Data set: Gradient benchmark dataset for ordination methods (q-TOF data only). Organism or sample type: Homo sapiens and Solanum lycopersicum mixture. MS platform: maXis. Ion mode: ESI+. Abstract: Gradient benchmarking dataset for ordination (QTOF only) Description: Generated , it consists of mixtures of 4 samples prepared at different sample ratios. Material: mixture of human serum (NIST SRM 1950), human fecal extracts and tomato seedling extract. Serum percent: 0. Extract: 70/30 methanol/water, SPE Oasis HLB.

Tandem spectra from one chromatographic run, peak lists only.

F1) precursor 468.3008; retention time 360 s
[327.2871, 999], [155.0093, 589]
[98.9834, 304], [149.0967, 261]
[189.1649, 179], [189.1252, 177]
[205.1593, 167], [296.2948, 159]
[175.1475, 144], [328.2916, 134]
[215.1833, 126], [201.1613, 117]
[337.2768, 114], [149.1312, 107]
[187.1450, 104], [203.1779, 102]
[177.1678, 90], [159.1152, 85]
[105.0707, 84], [175.1095, 75]
[107.0855, 74], [134.9807, 73]

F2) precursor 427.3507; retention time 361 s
[149.0954, 999], [201.1637, 358]
[189.1619, 336], [205.1595, 298]
[133.0986, 283], [147.1166, 279]
[177.1624, 264], [121.1002, 248]
[215.1764, 234], [175.1478, 216]
[109.1012, 199], [161.1352, 188]
[119.0851, 183], [189.1280, 173]
[105.0686, 163], [203.1775, 151]
[149.1306, 145], [187.1454, 144]
[171.1165, 130], [165.0917, 126]
[207.1758, 126], [135.1146, 119]

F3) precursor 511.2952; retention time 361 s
[339.2888, 999], [340.2905, 165]
[155.0112, 100], [98.9834, 77]
[109.0993, 60], [149.1298, 45]
[135.1127, 42], [173.0196, 40]
[341.2911, 40], [265.2509, 35]
[95.0859, 34], [111.1181, 28]
[247.0575, 26], [163.1453, 23]
[475.2822, 22], [107.0826, 20]
[247.2417, 20]

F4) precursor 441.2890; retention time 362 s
[165.0915, 999], [175.1465, 854]
[159.1148, 436], [173.1308, 415]
[425.3375, 407], [149.0984, 403]
[187.1461, 388], [107.0832, 386]
[189.1622, 369], [199.1469, 367]
[201.1597, 356], [133.0964, 350]
[119.0856, 341], [97.0641, 335]
[171.1171, 308], [218.1577, 293]
[177.1671, 278], [311.2523, 270]
[147.1134, 268], [189.0928, 268]
[215.1782, 266], [367.2940, 247]

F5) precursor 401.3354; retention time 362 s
[149.0952, 999], [133.9700, 190]
[105.0713, 174], [189.1245, 174]
[173.1302, 142], [109.0650, 137]
[159.1206, 135], [137.0581, 116]
[135.1133, 106], [107.0845, 102]
[115.9641, 100], [117.9589, 100]
[175.1464, 94], [161.1286, 93]
[147.1156, 88], [190.1306, 87]
[150.1020, 85], [149.9909, 79]
[112.9977, 77], [177.0873, 77]
[339.2213, 75], [185.1352, 74]

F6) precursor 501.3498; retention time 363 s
[501.3557, 999], [499.3777, 187]
[204.9758, 67], [443.2468, 61]
[242.9898, 42], [143.0844, 33]
[291.0396, 32], [177.1654, 31]
[457.2762, 30], [469.3682, 27]
[498.3689, 26], [123.0768, 25]
[137.1271, 25], [231.1334, 25]
[247.1353, 25], [203.1832, 22]
[475.2162, 22], [458.2324, 21]
[445.2691, 21]

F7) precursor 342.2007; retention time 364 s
[135.0430, 999], [342.2047, 165]
[173.0593, 122], [161.0587, 112]
[103.0548, 110], [131.0482, 97]
[199.1050, 92], [229.1213, 87]
[322.2702, 59], [138.0914, 57]
[166.1191, 52], [189.0890, 49]
[136.0482, 40], [171.0749, 40]
[255.2076, 38], [323.2780, 37]
[84.0789, 36], [137.1169, 35]
[173.1044, 34]

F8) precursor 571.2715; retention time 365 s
[486.1909, 999], [201.0545, 848]
[310.1446, 781], [192.1010, 654]
[338.1383, 578], [373.1073, 541]
[336.1581, 513], [458.1935, 481]
[401.1021, 401], [487.1971, 319]
[225.0541, 315], [112.0749, 266]
[345.1146, 248], [251.0707, 234]
[255.0665, 212], [311.1506, 211]
[135.0441, 207], [459.2005, 181]
[319.0956, 162], [161.0603, 150]
[374.1146, 149], [337.1612, 125]

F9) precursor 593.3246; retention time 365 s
[301.1541, 999], [180.1013, 386]
[302.1563, 217], [308.1233, 98]
[181.1039, 51], [466.2334, 26]
[303.1580, 25], [467.2343, 21]

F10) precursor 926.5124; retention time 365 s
[484.2232, 999], [371.1358, 694]
[597.3083, 525], [668.3420, 401]
[456.2210, 273], [343.1387, 273]
[739.3766, 270], [485.2357, 252]
[598.3053, 241], [274.0864, 237]
[171.1109, 215], [372.1442, 185]
[143.1186, 183], [810.4144, 170]
[382.2126, 153], [183.1491, 144]
[260.1619, 140], [483.2962, 134]
[313.2198, 133], [360.2274, 128]
[712.4177, 126], [669.3464, 113]

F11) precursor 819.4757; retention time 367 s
[819.4830, 999], [817.4754, 195]
[491.2676, 160], [622.0316, 87]
[492.2620, 85], [401.2017, 80]
[367.1760, 78], [569.2755, 71]
[189.1064, 69], [487.2744, 69]
[352.2112, 67], [155.0719, 67]
[493.2694, 65], [155.1047, 64]
[816.4588, 64], [85.0253, 60]
[137.0582, 57], [450.1050, 56]
[487.2150, 56], [817.1658, 56]
[190.9498, 55], [257.1976, 55]

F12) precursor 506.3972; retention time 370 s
[104.1052, 999], [132.1008, 196]
[105.1093, 71], [133.1037, 22]

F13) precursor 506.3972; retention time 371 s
[506.4041, 999], [104.1054, 751]
[132.1003, 260], [105.1086, 42]

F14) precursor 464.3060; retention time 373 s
[292.3009, 999], [310.3110, 266]
[149.0954, 210], [189.1271, 167]
[136.0757, 125], [123.0433, 109]
[293.3015, 102], [446.3086, 94]
[253.1570, 88], [209.0825, 87]
[182.0834, 84], [285.0955, 78]
[151.0759, 77], [163.1065, 77]
[236.1282, 75], [133.0997, 72]
[199.1043, 62], [327.2888, 62]
[165.0933, 61], [311.3207, 60]
[84.9580, 56], [135.1151, 53]

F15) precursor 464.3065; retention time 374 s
[292.3000, 999], [310.3073, 270]
[189.1273, 211], [293.3040, 163]
[446.3130, 156], [136.0721, 137]
[203.1415, 122], [149.0970, 90]
[177.0793, 70], [311.3097, 65]
[327.2868, 63], [237.1265, 59]
[217.1212, 57], [165.0515, 54]
[151.0781, 49], [133.0633, 48]
[95.0865, 47], [98.0948, 43]
[203.0972, 42], [241.1087, 42]
[149.1323, 41], [181.0810, 41]

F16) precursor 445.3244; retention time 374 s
[151.0738, 999], [191.1067, 511]
[205.1210, 187], [152.0780, 152]
[177.0874, 144], [149.0950, 107]
[133.0983, 105], [189.1326, 95]
[157.1026, 92], [134.9801, 79]
[201.0929, 65], [123.1171, 65]
[177.1276, 59], [131.0806, 58]
[203.1055, 55], [192.1092, 53]
[165.0904, 52], [123.0755, 49]
[93.0673, 47], [255.2096, 47]
[161.1287, 42], [385.1508, 41]

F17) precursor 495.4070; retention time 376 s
[495.4136, 999], [282.0585, 75]
[237.1085, 74], [246.1866, 73]
[165.0918, 68], [161.1318, 65]
[155.0056, 64], [184.0740, 63]
[98.9805, 63], [462.3109, 61]
[190.1384, 57], [157.0170, 56]
[207.0451, 54]

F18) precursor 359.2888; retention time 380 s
[135.1160, 999], [107.0842, 667]
[121.0995, 630], [149.1311, 533]
[109.1007, 487], [95.0829, 352]
[133.1001, 348], [195.1344, 300]
[161.1346, 258], [163.1485, 257]
[147.1163, 251], [359.2924, 220]
[159.1160, 217], [93.0681, 212]
[119.0838, 206], [177.1258, 196]
[189.1628, 190], [177.1626, 186]
[175.1471, 183], [249.1854, 175]
[149.0969, 172], [203.1796, 168]

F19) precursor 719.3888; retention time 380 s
[719.3975, 999], [441.1722, 178]
[519.2917, 100], [717.3834, 73]
[442.1794, 43], [491.2625, 38]
[520.2943, 26], [335.2581, 26]
[119.0850, 14], [147.1161, 13]
[243.0816, 13], [469.2064, 13]
[307.2228, 13], [557.3438, 13]
[281.1753, 12], [492.2676, 12]
[221.1351, 12], [171.1155, 12]
[133.1057, 11], [323.2733, 9]
[251.1219, 9], [135.1187, 9]

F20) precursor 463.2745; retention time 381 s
[337.2720, 999], [338.2775, 203]
[98.9817, 161], [155.0092, 158]
[95.0831, 127], [127.0143, 126]
[183.0413, 118], [149.0943, 108]
[109.0997, 91], [137.1307, 81]
[263.2371, 71], [149.1327, 71]
[123.1144, 67], [119.0833, 67]
[135.1165, 61], [107.0843, 61]
[93.0691, 56], [292.2968, 52]
[97.0990, 48], [175.1465, 43]
[133.1010, 38], [163.1450, 36]

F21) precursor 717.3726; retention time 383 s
[717.3807, 999], [491.2616, 243]
[249.1098, 147], [441.1744, 113]
[492.2628, 105], [359.2917, 103]
[323.2744, 60], [307.2240, 56]
[341.2825, 51], [467.1848, 51]
[469.2036, 48], [149.1319, 47]
[177.1661, 37], [147.1146, 35]
[519.2864, 28], [195.1371, 26]
[223.0924, 25], [233.1915, 25]
[263.2020, 25], [557.3505, 25]
[189.1290, 24], [327.1840, 23]

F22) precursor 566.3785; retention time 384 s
[165.0900, 999], [427.3567, 111]
[166.0938, 100], [359.2927, 83]
[163.1470, 53], [205.1214, 52]
[323.2724, 47], [149.1295, 43]
[146.0614, 41], [195.1357, 39]
[109.0991, 34], [177.0874, 33]
[123.1171, 30], [151.0740, 30]
[191.1062, 29], [428.3574, 29]
[167.0997, 29], [192.0634, 27]
[181.1229, 26], [95.0841, 25]
[203.1090, 23], [360.3040, 21]

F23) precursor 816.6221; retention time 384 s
[816.6342, 999], [255.2133, 166]
[114.0924, 86], [798.6260, 72]
[401.2936, 71], [485.2618, 58]
[799.6483, 46], [383.2785, 44]
[184.0654, 38], [507.2416, 37]
[458.2027, 36], [502.2410, 36]
[135.1118, 34], [373.1889, 34]
[399.1970, 33], [501.2382, 33]
[335.2589, 33], [495.2773, 33]
[239.2327, 33], [519.2893, 32]
[111.0057, 31], [357.1405, 30]

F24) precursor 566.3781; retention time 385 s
[165.0904, 999], [166.0935, 115]
[427.3563, 109], [205.1213, 66]
[177.0909, 45], [191.1047, 34]
[151.0745, 29], [428.3614, 28]

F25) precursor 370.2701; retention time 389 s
[121.0632, 999], [308.2934, 105]
[103.0531, 97], [285.1012, 93]
[122.0693, 71], [245.9399, 69]
[149.0834, 67], [145.1059, 61]
[238.2521, 60], [93.0708, 56]
[189.1528, 54], [95.0821, 54]
[161.1393, 54], [163.0995, 53]
[131.0754, 53], [324.3318, 51]
[143.9804, 50], [121.0988, 49]
[158.0028, 49], [190.1659, 49]
[223.1581, 48], [355.9570, 48]

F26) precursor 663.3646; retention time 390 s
[229.1538, 999], [663.3735, 891]
[491.2615, 365], [413.1786, 201]
[230.1574, 134], [661.3865, 80]
[183.1505, 79], [137.0969, 78]
[307.2218, 78], [125.0953, 63]
[133.0383, 57], [135.1171, 56]
[87.0429, 54], [157.1018, 52]
[461.2549, 51], [257.1378, 50]
[209.0406, 49], [406.2823, 47]
[558.0165, 46], [155.0694, 45]
[260.8921, 45], [609.3823, 45]

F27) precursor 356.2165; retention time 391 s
[135.0426, 999], [131.0491, 327]
[136.0453, 149], [173.0608, 145]
[185.0958, 109], [161.0611, 101]
[145.0627, 91], [117.0706, 82]
[187.0761, 67], [123.0433, 61]
[103.0506, 58], [157.1011, 55]
[215.1102, 55], [157.0641, 54]
[171.0809, 54], [175.0723, 53]
[183.0792, 50], [186.1026, 47]
[165.0698, 46], [159.0815, 45]
[185.0666, 44], [141.0673, 41]

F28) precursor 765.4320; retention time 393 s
[765.4397, 999], [491.2597, 195]
[763.4199, 79], [515.2479, 71]
[485.2025, 47], [337.2730, 41]
[485.2679, 36], [505.3809, 34]
[663.3671, 34], [211.1342, 34]
[506.3988, 32], [603.3953, 31]
[339.2214, 29], [121.1001, 28]
[453.2283, 27], [253.1973, 26]
[349.2365, 25]

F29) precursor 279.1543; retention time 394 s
[149.0222, 999], [275.1522, 220]
[257.1421, 106], [150.0255, 75]
[190.9644, 55], [121.0288, 36]
[167.0366, 26], [219.0597, 26]
[239.1329, 26], [276.1530, 23]

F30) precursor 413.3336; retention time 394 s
[151.0742, 999], [191.1039, 459]
[149.0948, 194], [205.1240, 172]
[209.0790, 155], [152.0770, 119]
[147.1124, 112], [337.2026, 91]
[174.0984, 86], [159.1119, 81]
[143.0841, 80], [123.0820, 77]
[165.0932, 76], [153.0802, 69]
[95.0856, 67], [149.1245, 67]
[217.1588, 63], [274.2242, 62]
[135.1182, 60], [166.0980, 60]
[162.1269, 57], [107.0836, 55]

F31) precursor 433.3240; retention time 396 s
[273.2212, 999], [161.1317, 493]
[255.2091, 408], [274.2246, 184]
[147.1156, 116], [145.1011, 94]
[415.3177, 74], [256.2147, 72]
[162.1345, 70], [159.1141, 53]
[133.0993, 52], [149.1311, 47]
[135.1162, 41], [173.1325, 38]
[163.1097, 37], [416.3218, 31]
[107.0838, 28], [187.1513, 27]
[358.2734, 21], [289.2137, 21]
[357.2768, 20]

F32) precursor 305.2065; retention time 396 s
[149.0956, 999], [150.0981, 152]
[95.0841, 101], [121.0991, 70]
[190.9630, 34], [123.1131, 33]
[105.0663, 25], [136.9293, 24]
[93.0701, 24], [91.0513, 23]
[212.2364, 22]

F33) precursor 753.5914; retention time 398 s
[359.2933, 999], [360.2971, 271]
[341.2836, 174], [195.1367, 135]
[149.1316, 119], [323.2726, 117]
[249.1848, 114], [163.1469, 105]
[177.1630, 84], [209.1531, 83]
[263.1997, 83], [135.1158, 77]
[181.1209, 52], [223.1685, 50]
[245.2242, 49], [205.1587, 46]
[191.1784, 43], [342.2901, 40]
[361.3024, 38], [189.1627, 38]
[203.1782, 38], [217.1939, 38]

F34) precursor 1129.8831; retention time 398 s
[359.2938, 999], [360.2971, 244]
[341.2831, 142], [323.2728, 47]
[342.2862, 37], [195.1373, 34]
[249.1849, 31], [209.1528, 30]
[361.3006, 29], [223.1691, 28]
[263.2009, 28], [245.2260, 25]
[149.1317, 25], [177.1633, 24]
[237.1833, 21], [169.1213, 21]

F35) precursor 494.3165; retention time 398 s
[155.0095, 999], [353.3043, 716]
[354.3084, 350], [98.9821, 218]
[322.3110, 165], [451.2667, 138]
[184.0703, 92], [355.3080, 85]
[173.0229, 82], [353.2615, 76]
[229.0464, 75], [123.1157, 69]
[433.2692, 60], [109.0958, 54]
[83.0839, 47], [323.3026, 46]
[93.0670, 45], [198.0517, 44]
[455.3252, 42], [161.1464, 41]
[279.2765, 40], [135.1157, 39]

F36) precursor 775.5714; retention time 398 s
[399.2861, 999], [400.2885, 272]
[359.2940, 130], [401.2932, 41]
[360.2971, 30], [755.5260, 25]
[415.2499, 24], [433.2628, 24]
[385.3440, 24], [451.2728, 22]
[341.2839, 21]

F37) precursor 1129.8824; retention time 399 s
[359.2937, 999], [360.2972, 247]
[341.2832, 141], [323.2733, 50]
[342.2864, 36], [195.1372, 34]
[249.1844, 31], [263.2002, 29]
[209.1532, 28], [361.3006, 28]
[149.1316, 28], [223.1687, 27]
[163.1473, 26], [177.1633, 25]
[245.2258, 25], [169.1215, 23]
[191.1788, 21]

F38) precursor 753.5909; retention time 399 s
[359.2937, 999], [360.2970, 257]
[341.2832, 167], [323.2728, 127]
[195.1375, 119], [149.1317, 111]
[249.1848, 97], [163.1473, 91]
[263.2000, 84], [209.1531, 76]
[135.1155, 74], [177.1629, 70]
[181.1211, 49], [245.2259, 48]
[223.1694, 46], [342.2860, 46]
[235.1684, 42], [191.1786, 41]
[205.1582, 39], [203.1788, 37]
[277.2160, 35], [217.1945, 35]

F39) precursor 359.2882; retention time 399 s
[135.1154, 999], [149.1316, 768]
[121.0999, 669], [107.0845, 520]
[109.0996, 472], [95.0839, 416]
[163.1469, 366], [133.0999, 315]
[359.2922, 279], [147.1157, 266]
[195.1383, 251], [161.1317, 215]
[177.1272, 206], [189.1625, 196]
[93.0679, 188], [175.1480, 175]
[249.1855, 170], [177.1636, 164]
[181.1222, 161], [119.0839, 147]
[263.2006, 144], [123.1151, 138]

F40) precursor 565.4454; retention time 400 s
[359.2944, 999], [149.1318, 350]
[135.1161, 323], [195.1368, 250]
[360.2979, 247], [323.2713, 226]
[163.1471, 196], [177.1615, 172]
[249.1840, 167], [341.2824, 165]
[263.1996, 154], [121.0997, 133]
[209.1541, 129], [109.0998, 125]
[235.1702, 104], [189.1643, 96]
[181.1211, 92], [203.1795, 86]
[177.1268, 83], [95.0839, 78]
[223.1688, 74], [191.1410, 74]

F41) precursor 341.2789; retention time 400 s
[323.2730, 999], [161.1327, 652]
[213.1631, 602], [227.1796, 570]
[187.1495, 504], [341.2818, 460]
[145.0974, 453], [159.1171, 439]
[147.1155, 431], [133.0998, 427]
[175.1483, 415], [229.1940, 415]
[119.0841, 412], [107.0852, 379]
[171.1154, 367], [157.1010, 354]
[121.0975, 326], [173.1310, 325]
[105.0697, 309], [215.1777, 302]
[241.1942, 300], [109.1005, 289]

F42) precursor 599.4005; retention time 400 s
[221.1537, 999], [165.0896, 571]
[247.1678, 290], [203.1424, 277]
[287.1982, 180], [222.1575, 146]
[185.1302, 144], [211.1453, 131]
[183.1189, 114], [391.2625, 102]
[419.2904, 95], [147.0801, 94]
[151.0736, 93], [189.1283, 88]
[163.1095, 84], [133.1019, 79]
[181.1183, 78], [145.1022, 75]
[157.0993, 73], [137.0956, 72]
[171.1180, 68], [207.1345, 68]

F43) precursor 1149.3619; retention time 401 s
[399.2862, 999], [359.2937, 941]
[755.5286, 338], [360.2962, 290]
[773.5403, 166], [400.2924, 165]
[756.5334, 143], [341.2841, 122]
[774.5478, 104], [357.2796, 65]
[757.5342, 58], [342.2851, 50]
[791.5478, 50], [149.1311, 49]
[775.5478, 48], [163.1504, 47]
[177.1624, 44], [263.2024, 42]
[195.1372, 40], [1115.8317, 38]
[1113.8076, 37], [433.2614, 36]

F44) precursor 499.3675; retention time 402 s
[499.3741, 999], [451.2727, 614]
[433.2614, 337], [469.3678, 309]
[470.3727, 109], [415.2560, 104]
[155.0117, 97], [434.2613, 92]
[397.2325, 82], [497.3615, 81]
[227.1007, 55], [137.0586, 53]
[236.1548, 40], [452.2908, 38]
[163.1453, 35], [415.1967, 34]
[203.1335, 28], [201.0506, 27]
[376.2853, 27], [121.1008, 27]
[133.0635, 26], [474.2830, 26]

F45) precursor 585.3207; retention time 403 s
[341.3028, 999], [267.2669, 305]
[342.3079, 235], [558.0217, 209]
[285.2768, 163], [109.0981, 111]
[123.1151, 110], [190.9981, 109]
[268.2688, 101], [95.0843, 93]
[127.0366, 67], [249.2573, 63]
[81.0692, 59], [137.1322, 50]
[475.9843, 46], [359.3227, 46]
[151.1451, 42], [286.2770, 42]
[309.1453, 37], [455.9684, 34]
[111.1188, 32], [127.1492, 31]

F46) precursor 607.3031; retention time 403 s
[381.2962, 999], [382.3015, 262]
[156.0479, 251], [229.1551, 249]
[184.0428, 219], [607.3098, 176]
[185.0469, 119], [184.0750, 110]
[230.9932, 103], [230.1602, 95]
[341.0517, 92], [315.1413, 79]
[248.9981, 74], [149.0206, 67]
[201.0722, 65], [332.1616, 59]
[109.0312, 51], [480.1293, 51]
[605.3662, 49], [451.2784, 48]
[107.0820, 44], [109.0995, 44]

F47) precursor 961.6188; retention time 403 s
[341.3047, 999], [267.2687, 762]
[359.3156, 529], [342.3086, 221]
[360.3180, 149], [268.2659, 107]
[285.2770, 74], [249.2668, 70]
[343.3146, 67], [155.0677, 52]
[339.2284, 49], [213.1138, 44]
[493.2865, 44], [109.1000, 41]
[541.3282, 38], [568.3213, 37]
[167.1773, 36], [209.1439, 35]
[429.3162, 34], [268.2130, 33]
[623.2607, 32], [463.2625, 31]

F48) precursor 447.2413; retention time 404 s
[151.0739, 999], [149.0944, 445]
[191.1054, 202], [447.2416, 199]
[313.2719, 193], [192.1091, 115]
[134.9803, 100], [150.0994, 96]
[353.2737, 80], [165.0908, 78]
[413.3375, 78], [149.1302, 72]
[173.0992, 71], [412.3335, 70]
[205.1213, 65], [119.0894, 60]
[147.1151, 57], [121.0947, 56]
[209.0233, 56], [203.1341, 54]
[432.3663, 54], [190.1375, 53]

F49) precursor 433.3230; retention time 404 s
[273.2199, 999], [255.2106, 995]
[274.2240, 268], [161.1315, 265]
[147.1160, 219], [256.2143, 190]
[415.3227, 166], [159.1161, 124]
[145.1002, 117], [151.0729, 105]
[173.1322, 85], [133.1004, 82]
[357.2795, 78], [199.1472, 67]
[95.0851, 64], [121.0991, 64]
[287.1978, 63], [201.1639, 53]
[395.2900, 51], [107.0843, 51]
[185.1325, 50], [191.1050, 46]

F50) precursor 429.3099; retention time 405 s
[149.0945, 999], [151.0744, 979]
[147.1162, 725], [161.1317, 708]
[115.0339, 614], [289.2151, 586]
[191.1048, 585], [287.1958, 483]
[255.2129, 440], [299.2372, 435]
[269.1911, 400], [273.2213, 376]
[395.2913, 376], [251.1766, 356]
[185.1357, 350], [133.1008, 340]
[413.2999, 329], [171.1156, 313]
[187.1459, 262], [175.1081, 258]
[411.2942, 249], [285.1858, 246]

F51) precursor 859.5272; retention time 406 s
[859.5336, 999], [169.0243, 104]
[437.1892, 52], [313.2680, 51]
[429.3123, 48], [177.0833, 47]
[311.2577, 45], [622.0222, 45]
[273.2199, 44], [155.0697, 43]
[335.2663, 40], [466.2997, 39]
[411.3534, 37], [501.3579, 36]
[187.0387, 35], [337.2725, 33]
[425.2116, 32], [168.1028, 31]

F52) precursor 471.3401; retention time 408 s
[471.3452, 999], [321.2762, 92]
[121.0980, 70], [231.1304, 68]
[165.0874, 62], [187.1464, 53]
[247.2107, 52], [177.1603, 51]
[469.2380, 50], [277.0992, 48]
[163.0760, 44], [85.0288, 43]
[455.2832, 43], [97.0868, 40]
[107.0853, 40], [151.0756, 40]
[145.0973, 39], [121.0623, 39]
[133.0989, 39], [411.2004, 37]
[136.9561, 36], [149.0578, 36]

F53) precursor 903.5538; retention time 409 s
[903.5645, 999], [471.3502, 65]
[472.2299, 17], [161.1407, 16]
[457.1689, 16], [205.0302, 16]
[291.2244, 16], [458.3251, 15]
[472.3462, 14], [469.2272, 14]
[511.2653, 13], [165.0750, 13]
[97.0605, 13], [221.1558, 13]

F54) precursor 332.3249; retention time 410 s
[119.0838, 999], [212.2363, 189]
[120.0886, 113], [91.0553, 80]
[117.0671, 74], [214.2517, 62]
[115.0527, 51], [218.8646, 49]
[330.3299, 39], [203.1093, 38]
[103.0486, 37], [105.0629, 37]
[92.0502, 31], [104.0572, 29]
[213.2436, 29], [161.1350, 28]

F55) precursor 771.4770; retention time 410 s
[771.4855, 999], [623.4130, 45]
[162.0239, 36], [429.3061, 30]
[151.0704, 30], [431.3388, 28]
[399.2794, 27], [397.2772, 26]
[180.0962, 24], [491.2998, 23]
[137.0573, 23], [101.0206, 23]
[503.3862, 23], [167.0718, 22]
[112.1154, 21], [457.3251, 21]
[420.2852, 21], [247.1903, 21]
[217.1052, 20], [353.0293, 20]
[430.3144, 20], [472.3572, 20]

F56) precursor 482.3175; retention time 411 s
[341.3041, 999], [342.3083, 267]
[187.1461, 229], [155.0096, 180]
[310.3088, 178], [173.1317, 137]
[233.1526, 119], [121.1004, 88]
[191.1811, 86], [109.0997, 79]
[98.9819, 75], [161.1331, 66]
[121.0617, 59], [267.2753, 58]
[131.0847, 54], [173.0150, 52]
[133.0910, 48], [149.1290, 48]
[215.1805, 48], [159.1139, 46]
[163.0704, 45], [216.0621, 44]

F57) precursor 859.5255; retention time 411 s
[859.5355, 999], [355.2602, 11]
[341.3026, 11], [247.2064, 10]
[166.0914, 10], [155.0669, 9]
[857.4637, 9], [471.3483, 8]
[96.0566, 8], [291.2331, 8]
[292.2040, 8], [313.2671, 8]
[342.1647, 8], [519.3212, 7]
[241.1715, 7], [433.3324, 7]
[521.3120, 7], [541.2740, 7]
[161.0232, 7], [367.1971, 7]
[413.1793, 7], [573.5255, 7]

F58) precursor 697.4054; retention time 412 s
[697.4116, 999], [335.2519, 28]
[239.2336, 25], [323.2509, 24]
[357.2332, 18], [695.3328, 18]
[91.0529, 18], [639.4007, 17]
[370.1727, 16]

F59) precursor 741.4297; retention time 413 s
[579.3370, 999], [155.0725, 904]
[339.2236, 649], [180.0981, 635]
[450.2580, 530], [409.1800, 485]
[580.3283, 470], [349.1559, 460]
[581.3380, 455], [283.0597, 445]
[335.2572, 425], [447.2379, 425]
[257.0647, 420], [467.1872, 415]
[521.3257, 410], [365.1333, 405]
[333.1211, 400], [366.2562, 400]
[739.5110, 400], [579.2974, 390]
[119.0856, 385], [299.2601, 385]

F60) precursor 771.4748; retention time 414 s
[771.4862, 999], [397.2698, 260]
[398.2738, 95], [449.2613, 24]
[399.2758, 17], [357.2733, 14]
[450.2596, 10], [609.4424, 8]
[285.0975, 7], [358.2939, 6]
[213.1320, 6], [189.1605, 6]
[413.2436, 6], [339.2794, 6]
[487.3795, 6], [607.4294, 5]

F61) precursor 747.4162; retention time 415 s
[357.2786, 999], [339.2679, 312]
[358.2824, 158], [375.2892, 144]
[519.2939, 91], [161.1313, 82]
[321.2582, 56], [135.1146, 48]
[340.2708, 47], [469.2048, 40]
[520.2960, 36], [147.1158, 30]
[149.1303, 30], [229.1579, 29]
[175.1495, 29], [221.1541, 28]
[376.2921, 27], [207.1378, 26]
[275.1989, 26], [201.1633, 26]
[243.2094, 26], [215.1808, 24]

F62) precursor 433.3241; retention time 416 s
[255.2103, 999], [273.2207, 674]
[256.2139, 169], [161.1319, 152]
[274.2246, 122], [147.1153, 114]
[415.3203, 100], [159.1155, 72]
[173.1319, 62], [357.2811, 55]
[145.0995, 46], [133.1008, 35]
[151.0752, 34], [213.1631, 28]
[121.0992, 27], [107.0838, 26]
[416.3248, 26], [215.1793, 25]
[397.3107, 24], [135.1145, 24]
[431.2497, 23], [187.1479, 22]

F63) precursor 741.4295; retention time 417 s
[741.4398, 999], [683.4334, 30]
[357.2790, 7], [449.2539, 6]
[285.1706, 6], [579.3177, 5]
